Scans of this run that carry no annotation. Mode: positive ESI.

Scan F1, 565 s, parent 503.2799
[87.0426,0.06], [88.0482,0.06], [117.0950,0.05], [187.1448,0.05], [229.1473,0.06], [233.1824,0.05], [262.2155,0.03], [271.1481,0.04], [319.3038,0.06], [326.2353,0.04], [330.9998,0.04], [457.2753,0.06], [458.2644,0.04], [466.3889,0.08], [487.2696,0.03], [500.3044,0.03], [501.3532,0.18], [501.4008,0.07], [501.4419,0.05], [503.2847,1.00]

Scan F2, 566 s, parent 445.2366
[149.0236,0.06], [160.1148,0.05], [167.0519,0.07], [187.0358,0.06], [318.9940,0.06], [342.2018,0.05], [358.9587,0.08], [399.2336,0.28], [403.1969,0.06], [428.1228,0.09], [429.0994,0.09], [443.2659,0.18], [443.2859,0.22], [443.3414,0.31], [445.2385,1.00]

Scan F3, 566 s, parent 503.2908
[133.0912,0.27], [168.0784,0.15], [175.1318,0.15], [176.1167,0.13], [217.1036,0.18], [263.8298,0.15], [340.2324,0.15], [384.2487,0.22], [399.2337,0.15], [457.2834,1.00], [495.8248,0.17], [500.3289,0.16], [500.4620,0.18], [501.2923,0.19], [501.3384,0.39], [501.4710,0.18]

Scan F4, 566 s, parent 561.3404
[82.9425,0.06], [90.9762,0.05], [117.0944,0.14], [158.9939,0.09], [167.9754,0.09], [177.1133,0.09], [188.1599,0.11], [190.9124,0.08], [195.9214,0.05], [207.1199,0.10], [213.1057,0.07], [227.1793,0.06], [229.1118,0.06], [255.1199,0.05], [259.0916,0.07], [281.2956,0.10], [282.2802,0.39], [290.8325,0.06], [299.2629,0.07], [299.3011,0.10], [310.2440,0.07], [310.3097,0.56], [327.3368,0.09], [333.2106,0.07], [361.0121,0.08], [399.2364,0.08], [457.2918,0.06], [473.2772,0.05], [504.9931,0.06], [558.3739,0.06], [558.4670,0.10], [559.1426,0.07], [559.3322,0.13], [559.3840,1.00], [559.5269,0.17], [559.5671,0.07]

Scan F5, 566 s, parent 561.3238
[84.0455,0.05], [115.0734,0.05], [117.0879,0.05], [162.9052,0.04], [190.9008,0.07], [204.1427,0.05], [217.0018,0.04], [282.2829,0.35], [299.3124,0.07], [302.2524,0.04], [308.6867,0.05], [309.1242,0.05], [309.3445,0.04], [310.3086,0.34], [310.8826,0.05], [327.3404,0.08], [327.9668,0.04], [457.2818,0.05], [459.2771,0.04], [513.8653,0.06], [515.3181,0.05], [515.3597,0.04], [516.3168,0.07], [557.3629,0.04], [559.3795,1.00], [559.5275,0.09], [561.3259,0.90]

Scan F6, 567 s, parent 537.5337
[87.0441,0.35], [163.0976,0.07], [177.0889,0.08], [183.2058,0.10], [198.9153,0.07], [199.1262,0.08], [203.1262,0.15], [208.8825,0.08], [213.9757,0.09], [251.0443,0.09], [254.2562,0.13], [256.2544,0.10], [271.2768,0.07], [281.2905,0.29], [282.2810,1.00], [283.2827,0.33], [285.2921,0.10], [286.0090,0.07], [286.0636,0.09], [299.2989,0.18], [300.3043,0.11], [303.8165,0.07], [308.1077,0.12], [372.3739,0.14], [408.4166,0.07], [412.1252,0.08], [477.2538,0.07], [489.8083,0.07], [491.8187,0.09], [494.5333,0.07], [507.7784,0.09], [518.5134,0.07], [534.5515,0.08], [535.3072,0.08], [535.5303,0.07], [537.5405,0.78]

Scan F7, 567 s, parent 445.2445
[136.0713,0.06], [140.0439,0.05], [149.0195,0.04], [167.0357,0.06], [179.9122,0.04], [199.1506,0.03], [205.1390,0.05], [212.1997,0.03], [225.0720,0.05], [231.0786,0.04], [249.1793,0.03], [257.1078,0.04], [262.0420,0.03], [341.0438,0.04], [343.9706,0.05], [353.2297,0.04], [362.8618,0.05], [399.2371,0.12], [400.2370,0.06], [401.2563,0.03], [410.3344,0.03], [426.3277,0.04], [426.3828,0.04], [429.0894,0.05], [443.3290,0.30], [445.2423,1.00]

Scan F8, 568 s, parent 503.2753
[89.0581,0.24], [140.0732,0.17], [151.1502,0.22], [161.1340,0.21], [165.1331,0.22], [195.1396,0.17], [208.1233,0.22], [211.0365,0.11], [269.2169,0.11], [277.0923,0.17], [318.2536,0.16], [333.8428,0.17], [339.2657,0.14], [342.2024,0.16], [359.2151,0.17], [411.2747,0.30], [427.2440,0.13], [433.9588,0.18], [457.2787,0.14], [458.2807,0.18], [461.0100,0.21], [461.7409,0.14], [467.3298,0.13], [500.3382,0.10], [501.2215,0.24], [501.2608,0.22], [501.3416,1.00]

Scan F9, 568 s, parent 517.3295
[84.0438,0.06], [98.9796,0.05], [101.0953,0.06], [190.8778,0.05], [213.1120,0.05], [228.2257,0.05], [280.9243,0.04], [283.0358,0.05], [288.8293,0.04], [297.0745,0.06], [306.8475,0.05], [413.2064,0.07], [415.2115,0.05], [435.3943,0.06], [459.2556,0.07], [461.2260,0.05], [469.3103,0.12], [473.3326,0.06], [514.4081,0.05], [515.2783,0.05], [515.3510,1.00], [517.3240,0.21]

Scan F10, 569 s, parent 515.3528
[140.0703,0.04], [181.9456,0.05], [190.9036,0.21], [198.8845,0.08], [228.2373,0.06], [256.3030,0.07], [277.0319,0.07], [283.2661,0.04], [295.2555,0.06], [308.8466,0.05], [415.0220,0.06], [427.2662,0.06], [428.2853,0.04], [469.3031,0.06], [471.3283,0.05], [481.4083,0.05], [512.4018,0.07], [512.5090,0.04], [513.2660,0.04], [513.3774,0.08], [513.4557,0.05], [513.4944,0.09], [515.3574,1.00]

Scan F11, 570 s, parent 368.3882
[82.0029,0.08], [97.0668,0.06], [129.0546,0.08], [150.1170,0.08], [169.0359,0.11], [173.0234,0.09], [183.1871,0.10], [199.1660,0.06], [231.2169,0.06], [331.2652,0.06], [338.0800,0.06], [349.2835,0.16], [349.3140,0.10], [350.1852,0.07], [366.3710,0.06], [368.3851,1.00]

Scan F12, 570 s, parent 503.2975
[93.0718,0.37], [99.1150,0.37], [107.0845,0.37], [171.1376,0.46], [191.1775,0.34], [201.1645,0.38], [239.0923,0.34], [295.2364,0.33], [300.0688,0.25], [314.9834,0.25], [367.8524,0.24], [390.3496,0.25], [399.2467,0.28], [442.9739,0.29], [443.0197,0.28], [457.2513,0.24], [457.2830,0.29], [458.2826,0.22], [497.4993,0.30], [501.3517,1.00], [501.3854,0.68]

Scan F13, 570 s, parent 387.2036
[196.9782,0.07], [217.0824,0.06], [223.0658,0.06], [283.1549,0.04], [283.2504,0.05], [295.1909,0.05], [338.3414,0.05], [341.1927,0.20], [342.1919,0.06], [385.2510,0.20], [385.2902,0.15], [387.1993,1.00]

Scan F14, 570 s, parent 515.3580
[84.0459,0.04], [98.9836,0.10], [190.9060,0.05], [203.0820,0.03], [260.8336,0.03], [265.1783,0.04], [281.0496,0.05], [338.2429,0.03], [347.1785,0.04], [381.7906,0.04], [385.2209,0.04], [390.7499,0.06], [435.3675,0.04], [469.3114,0.03], [471.2979,0.04], [483.2916,0.04], [496.2303,0.03], [510.3400,0.03], [512.3109,0.03], [512.4034,0.04], [512.4879,0.07], [512.5195,0.05], [513.3948,0.06], [513.4744,0.03], [513.5187,0.03], [515.3540,1.00]

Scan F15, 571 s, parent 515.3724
[84.0427,0.50], [87.0459,0.63], [109.1040,0.71], [111.0222,0.54], [175.9622,0.63], [177.1146,0.66], [178.0041,0.29], [185.9510,0.29], [190.8990,0.68], [202.9678,0.71], [210.1282,0.71], [252.1095,0.36], [256.2683,0.43], [273.9868,0.32], [277.1566,0.36], [283.2688,0.55], [290.8281,1.00], [343.2298,0.43], [350.9682,0.46], [368.7452,0.32], [370.4058,0.64], [383.9842,0.29], [391.1758,0.32], [394.3040,0.34], [424.6928,0.46], [451.9821,0.48], [456.2683,0.41], [470.3332,0.39], [476.8297,0.36], [494.4929,0.30], [511.8286,0.39], [512.4971,0.87], [513.2694,0.46], [513.3297,0.46], [513.5005,0.37]

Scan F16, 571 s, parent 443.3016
[145.0912,0.63], [163.0977,0.56], [190.8955,0.52], [191.0762,0.67], [213.1594,0.39], [291.0763,0.59], [311.2936,1.00], [329.2429,0.87], [377.2011,0.33], [378.2604,0.30], [382.1625,0.44], [397.0540,0.46], [399.2241,0.83], [440.5262,0.35], [441.2084,0.39], [441.3161,0.30], [441.5141,0.76]

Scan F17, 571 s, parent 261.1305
[98.9830,0.06], [143.0876,0.06], [155.0477,0.08], [220.8671,0.08], [259.1050,0.05], [261.1318,1.00]

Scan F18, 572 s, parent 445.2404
[167.0576,0.04], [193.9876,0.07], [233.1676,0.06], [261.1239,0.04], [274.9265,0.04], [275.0481,0.04], [306.0853,0.07], [340.1317,0.04], [359.0197,0.04], [362.0254,0.06], [378.3354,0.04], [385.2120,0.05], [386.3053,0.05], [399.2426,0.10], [400.2669,0.07], [429.0985,0.10], [443.2914,0.14], [443.3359,0.23], [445.2466,1.00]

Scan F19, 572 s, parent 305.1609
[180.8831,0.43], [215.0519,0.37], [229.1988,0.48], [238.0494,0.91], [244.1684,0.93], [281.9101,0.39], [303.0987,0.50], [303.1461,1.00], [303.2623,0.39]

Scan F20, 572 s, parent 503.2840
[81.0722,0.07], [168.0793,0.06], [185.0684,0.07], [193.1650,0.10], [243.1066,0.07], [255.2314,0.08], [256.2704,0.08], [281.8802,0.05], [283.2613,0.07], [311.2961,0.08], [337.1384,0.06], [353.2349,0.06], [399.2412,0.13], [400.2361,0.07], [401.1485,0.06], [408.7748,0.07], [411.2737,0.09], [423.1130,0.06], [442.4441,0.09], [447.0733,0.09], [491.5932,0.11], [500.3914,0.05], [500.4568,0.05], [501.3369,0.34], [501.3890,0.05], [501.5303,0.08], [503.2843,1.00]

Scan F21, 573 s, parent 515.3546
[176.9694,0.09], [180.1142,0.08], [185.1584,0.05], [215.1110,0.07], [235.8155,0.06], [249.1206,0.12], [256.2643,0.05], [285.1901,0.06], [299.0570,0.07], [311.3008,0.08], [315.1691,0.05], [348.1457,0.05], [360.3029,0.07], [382.8109,0.08], [413.2259,0.05], [427.2791,0.09], [469.3077,0.07], [489.7894,0.05], [512.4103,0.13], [512.4868,0.14], [513.3311,0.09], [513.3709,0.08], [513.5260,0.07], [515.3560,1.00]

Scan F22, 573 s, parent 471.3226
[90.9787,0.05], [123.1222,0.08], [177.1140,0.05], [242.2935,0.05], [251.0496,0.07], [273.9438,0.04], [306.0936,0.07], [335.8096,0.04], [413.8594,0.06], [451.3425,0.05], [468.4138,0.04], [469.3305,0.05], [469.4282,0.09], [469.5516,0.06], [471.3291,1.00]

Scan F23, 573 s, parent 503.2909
[84.0418,0.20], [111.0803,0.20], [139.0094,0.15], [153.0868,0.16], [157.1230,0.18], [163.1093,0.15], [168.0401,0.22], [195.0051,0.28], [205.1076,0.20], [233.9930,0.14], [285.8212,0.24], [335.1355,0.21], [356.0568,0.15], [395.2017,0.20], [405.1351,0.20], [432.3492,0.19], [457.2762,1.00], [458.2785,0.17], [499.4629,0.13], [500.3431,0.17], [500.4411,0.12], [501.3365,0.31], [501.3754,0.30], [501.5255,0.14]

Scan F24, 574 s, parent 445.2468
[111.0896,0.06], [225.0399,0.06], [325.2582,0.06], [353.2488,0.08], [359.0225,0.05], [399.2359,0.35], [400.2326,0.11], [403.9731,0.06], [425.3232,0.09], [441.3643,0.05], [443.3021,0.34], [443.3368,0.34], [445.2406,1.00]

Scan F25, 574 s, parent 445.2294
[99.0826,0.18], [163.0607,0.22], [165.0931,0.24], [181.0621,0.32], [191.1120,0.30], [222.7675,0.19], [261.2509,0.21], [267.0712,0.22], [312.6793,0.19], [341.1888,0.19], [359.0081,0.19], [399.1466,0.19], [399.2339,1.00], [400.2512,0.21], [429.0624,0.20], [443.2821,0.39], [443.3318,0.99]

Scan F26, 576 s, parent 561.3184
[115.0767,0.08], [117.0916,0.05], [119.0865,0.04], [123.1140,0.04], [124.0846,0.05], [188.0758,0.06], [190.9052,0.05], [243.1179,0.05], [271.1594,0.05], [281.2910,0.04], [282.2829,0.16], [299.3036,0.11], [303.2538,0.05], [310.3105,0.10], [327.3375,0.09], [335.1308,0.06], [338.3430,0.04], [365.0824,0.06], [457.2878,0.09], [515.3047,0.10], [515.3469,0.05], [556.0040,0.05], [559.3249,0.10], [559.3831,1.00], [559.5104,0.17], [561.3257,0.90]

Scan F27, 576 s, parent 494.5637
[80.9729,0.05], [98.9842,0.10], [99.0813,0.03], [112.1194,0.04], [137.0624,0.06], [155.0824,0.04], [210.8553,0.05], [217.8976,0.04], [257.1510,0.04], [262.8095,0.06], [270.1400,0.03], [284.8225,0.03], [291.1588,0.05], [325.0995,0.06], [327.2175,0.04], [336.8030,0.04], [355.2421,0.04], [403.3814,0.05], [431.2114,0.03], [432.9792,0.06], [433.0135,0.04], [437.2071,0.03], [438.2377,0.03], [468.9064,0.06], [490.3692,0.04], [492.5121,0.03], [492.5537,0.11], [494.5687,1.00]

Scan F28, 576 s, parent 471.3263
[125.9356,0.07], [136.0266,0.05], [240.1550,0.07], [287.1976,0.05], [410.1853,0.04], [433.2244,0.04], [468.3405,0.06], [468.4095,0.05], [468.5348,0.04], [469.3142,0.07], [469.4249,0.08], [471.3303,1.00]

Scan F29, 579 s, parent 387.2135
[284.1466,0.13], [339.6663,0.10], [340.2446,0.10], [341.1887,0.61], [342.1976,0.12], [371.2314,0.13], [385.2166,0.37], [385.2517,1.00]

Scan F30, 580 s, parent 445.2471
[104.9857,0.05], [119.0808,0.05], [135.0558,0.10], [169.0475,0.08], [186.0508,0.10], [341.1981,0.11], [353.2232,0.07], [382.0704,0.06], [386.1000,0.07], [399.2368,0.20], [429.0835,0.11], [432.6953,0.08], [443.2956,0.29], [443.3339,0.66], [445.2407,1.00]

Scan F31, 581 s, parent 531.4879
[95.0693,0.03], [119.0732,0.04], [137.0574,0.04], [175.1431,0.03], [190.8998,0.07], [207.1004,0.04], [209.1882,0.03], [231.0630,0.03], [242.1095,0.03], [283.2644,0.03], [284.2591,0.03], [311.2869,0.04], [339.2309,0.02], [360.0243,0.02], [360.8405,0.02], [364.9948,0.04], [408.7904,0.03], [439.1467,0.04], [450.4286,0.02], [469.7948,0.02], [473.3249,0.02], [492.9919,0.04], [528.4102,0.04], [528.4968,0.07], [529.3854,0.07], [529.5040,0.06], [531.4904,1.00]

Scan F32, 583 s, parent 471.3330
[84.0777,0.08], [117.0853,0.05], [149.1321,0.08], [218.7934,0.05], [223.1313,0.11], [289.1899,0.06], [340.3188,0.08], [348.1126,0.05], [417.2617,0.04], [425.3195,0.04], [439.6706,0.08], [467.5358,0.04], [468.2970,0.04], [468.5394,0.11], [469.3105,0.06], [469.4244,0.04], [469.5444,0.08], [471.3326,1.00]

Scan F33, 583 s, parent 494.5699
[81.0692,0.03], [98.9845,0.05], [124.0824,0.04], [162.9025,0.06], [177.1155,0.05], [190.8721,0.03], [207.0652,0.03], [229.2191,0.04], [267.1870,0.05], [283.2581,0.04], [284.2704,0.03], [317.2903,0.04], [325.0017,0.03], [330.2990,0.04], [333.8356,0.04], [336.2170,0.05], [368.8131,0.03], [437.2334,0.04], [476.8394,0.08], [492.3805,0.03], [492.5049,0.03], [494.5663,1.00]

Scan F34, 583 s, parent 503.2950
[165.9232,0.22], [176.1356,0.25], [179.0693,0.29], [256.2586,0.29], [266.9801,0.25], [282.9562,0.25], [285.8242,0.30], [295.1407,0.33], [297.2121,0.16], [353.2317,0.20], [357.2088,0.33], [367.1837,0.19], [400.2143,0.29], [400.2609,0.28], [411.2856,0.27], [437.1722,0.23], [447.2608,0.16], [455.3312,0.20], [457.2312,0.18], [457.2757,1.00], [458.2823,0.39], [459.2661,0.16], [486.3391,0.21], [501.2491,0.18], [501.3520,0.22], [501.3885,0.22]

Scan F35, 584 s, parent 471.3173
[80.9445,0.58], [135.0158,0.63], [138.9705,0.58], [150.0596,0.89], [231.1373,1.00], [242.9991,0.53], [244.9950,0.55], [251.2096,0.42], [270.2165,0.63], [284.8131,0.63], [304.0962,0.61], [309.2278,0.55], [342.2224,0.42], [401.1435,0.63], [427.2730,0.47], [427.2938,0.71], [467.5537,0.89], [468.5184,0.74], [468.5421,0.79], [469.2322,0.47], [469.3012,0.45], [469.3575,0.47]

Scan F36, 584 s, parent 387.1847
[97.0632,0.24], [103.0138,0.35], [108.0567,0.15], [149.0389,0.13], [180.8714,0.13], [195.0530,0.13], [212.2096,0.31], [283.1512,0.18], [291.1180,0.13], [341.1893,0.62], [342.1909,0.28], [352.7991,0.28], [370.1390,0.13], [371.1940,0.12], [372.1904,0.13], [385.2533,1.00], [385.3007,0.49]

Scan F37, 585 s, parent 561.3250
[90.9760,0.06], [153.1285,0.05], [160.1168,0.04], [166.1201,0.04], [199.1094,0.06], [226.9577,0.05], [227.0828,0.04], [282.2800,0.23], [283.2721,0.06], [299.3169,0.09], [308.8250,0.04], [310.3068,0.32], [327.3466,0.05], [333.1615,0.05], [335.1334,0.06], [340.1552,0.04], [340.9942,0.05], [344.7744,0.04], [364.2627,0.06], [368.2899,0.05], [390.1935,0.04], [396.1531,0.04], [396.2785,0.04], [489.8065,0.03], [505.3317,0.06], [509.2852,0.05], [515.3256,0.06], [516.3341,0.04], [557.3935,0.05], [559.3879,0.85], [559.5205,0.25], [561.3249,1.00]

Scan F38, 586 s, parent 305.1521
[80.9422,0.06], [86.0610,0.10], [138.9123,0.05], [149.0934,0.07], [168.1155,0.09], [183.0829,0.12], [191.8872,0.06], [199.1669,0.05], [217.0909,0.07], [221.0965,0.06], [287.0815,0.07], [303.1424,0.13], [305.1552,1.00]

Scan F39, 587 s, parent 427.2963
[80.9478,0.25], [90.9729,0.71], [132.9853,0.59], [146.0677,0.57], [190.8999,1.00], [191.9060,0.37], [194.1938,0.32], [202.1681,0.60], [204.9174,0.56], [219.1340,0.40], [258.8932,0.30], [303.2243,0.35], [336.3341,0.52], [367.2147,0.40], [380.2911,0.30], [425.1957,0.35]

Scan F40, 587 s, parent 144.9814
[121.9671,1.00], [131.9624,0.16], [144.9847,0.16]

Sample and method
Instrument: maXis
Study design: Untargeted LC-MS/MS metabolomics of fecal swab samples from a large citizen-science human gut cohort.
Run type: blank
Title: AmericanGut3K dataset
